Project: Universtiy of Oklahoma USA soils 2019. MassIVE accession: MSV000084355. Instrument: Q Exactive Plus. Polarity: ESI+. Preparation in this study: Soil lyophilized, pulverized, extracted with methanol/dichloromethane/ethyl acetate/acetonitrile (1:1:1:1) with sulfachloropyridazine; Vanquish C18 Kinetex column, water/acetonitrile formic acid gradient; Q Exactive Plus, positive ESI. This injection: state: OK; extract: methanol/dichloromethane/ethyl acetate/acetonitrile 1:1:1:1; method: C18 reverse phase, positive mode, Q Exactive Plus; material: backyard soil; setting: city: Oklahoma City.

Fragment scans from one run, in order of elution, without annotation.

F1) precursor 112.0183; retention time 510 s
79.9973	46
88.0046	66
89.0023	999
97.0100	51
98.0076	606
101.0116	62
112.0181	261

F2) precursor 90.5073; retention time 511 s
65.0392	69
70.0658	91
71.8984	83
72.0813	999

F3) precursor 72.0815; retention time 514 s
55.0186	56
55.0550	336
56.0504	16
57.0581	121
72.0813	999

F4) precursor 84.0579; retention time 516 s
56.0502	546
84.0560	999

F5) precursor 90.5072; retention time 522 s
63.7450	45
65.0391	58
71.8181	59
72.0813	999
86.7016	48

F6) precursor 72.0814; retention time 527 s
50.8594	12
53.0392	15
55.0185	25
55.0549	359
57.0579	107
66.2161	12
72.0813	999

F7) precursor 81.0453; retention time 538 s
54.0345	999
79.0547	45
81.0452	758

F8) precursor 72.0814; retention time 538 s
55.0185	21
55.0549	400
57.0580	96
72.0813	999

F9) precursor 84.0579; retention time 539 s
56.0502	462
57.0535	210
84.0560	999

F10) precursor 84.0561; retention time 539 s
56.0502	401
57.0536	266
84.0560	999

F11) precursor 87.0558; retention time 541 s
59.0611	233
70.0657	999
87.0557	248

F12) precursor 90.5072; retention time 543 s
51.6552	64
71.8181	86
72.0813	999
79.1641	50
80.3312	49

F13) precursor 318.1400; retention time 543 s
288.0906	10
303.1161	305
318.1394	999

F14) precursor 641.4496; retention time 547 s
57.0706	79
81.0704	45
85.0289	48
153.0547	176
171.0652	274
205.1702	95
216.1381	97
234.1487	51
235.1330	51
262.1454	67
280.1540	316
293.1727	87
298.1653	150
317.1858	114
335.1956	247
365.1915	160
417.2971	39
477.3176	990
641.4487	999

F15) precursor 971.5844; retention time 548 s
203.1430	128
219.1740	488
301.1768	190
369.2031	275
371.2192	55
413.2287	70
427.2445	43
443.2424	64
459.2358	78
473.2488	45
677.3930	126
694.3676	72
703.4131	75
733.4262	79
734.4321	98
829.4411	49
857.4423	147
858.4503	155
869.5150	194
895.5331	58
896.5037	142
897.5101	999
898.5169	72
915.5209	95
923.5652	67
938.5860	761
953.5721	78
971.5823	776

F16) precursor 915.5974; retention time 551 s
188.0831	113
203.1065	255
259.1686	999

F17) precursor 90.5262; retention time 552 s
72.0813	999

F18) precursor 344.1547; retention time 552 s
76.9883	6
84.9685	6
239.1462	8
293.1944	8
313.1014	14
314.1093	34
328.1235	29
329.0963	10
329.1318	166
344.1553	999

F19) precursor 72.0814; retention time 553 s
55.0185	23
55.0549	471
56.0502	15
57.0580	112
72.0813	999

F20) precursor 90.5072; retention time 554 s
72.0448	90
72.0813	999

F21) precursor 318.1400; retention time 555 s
69.4940	41
69.4983	77
86.2123	12
303.1177	102
318.1399	999

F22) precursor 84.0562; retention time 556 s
56.0502	655
57.0536	999
84.0562	820

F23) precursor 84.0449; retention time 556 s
56.0502	441
57.0535	608
84.0449	999

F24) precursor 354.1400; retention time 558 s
338.1082	28
339.1164	111
354.1397	999

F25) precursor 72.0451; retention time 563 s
53.0393	55
55.0186	91
55.0550	999
56.0501	58
57.0580	339
72.0450	369

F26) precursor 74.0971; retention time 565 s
56.0502	208
57.0342	19
57.0706	26
74.0970	999

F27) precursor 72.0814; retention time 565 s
53.0393	12
55.0186	25
55.0550	356
56.0502	11
57.0580	115
72.0813	999

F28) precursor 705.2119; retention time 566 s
73.0474	430
91.0578	999
92.0573	96
114.0736	294
167.0551	170
223.0631	154
224.0643	103
225.0425	275
226.0426	179
227.0402	144
285.0057	158
286.0079	116
287.0066	163
299.0588	184
300.0615	204
301.0582	161
302.0587	96
355.0688	130
356.0695	245
357.0672	293
358.0676	169
360.0284	92
361.0263	124
372.1010	143
373.0987	113
430.0876	91
431.0889	95
432.0871	168

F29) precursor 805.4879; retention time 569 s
83.0496	199
107.0493	663
121.0648	33
147.0804	175
149.0596	182
159.0803	66
163.1116	999
205.1227	45
219.1739	59
415.1743	332
471.2371	240
527.2998	189
563.2258	89
619.2856	42
675.3505	43

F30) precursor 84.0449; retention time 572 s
56.0502	562
57.0536	999
84.0449	947
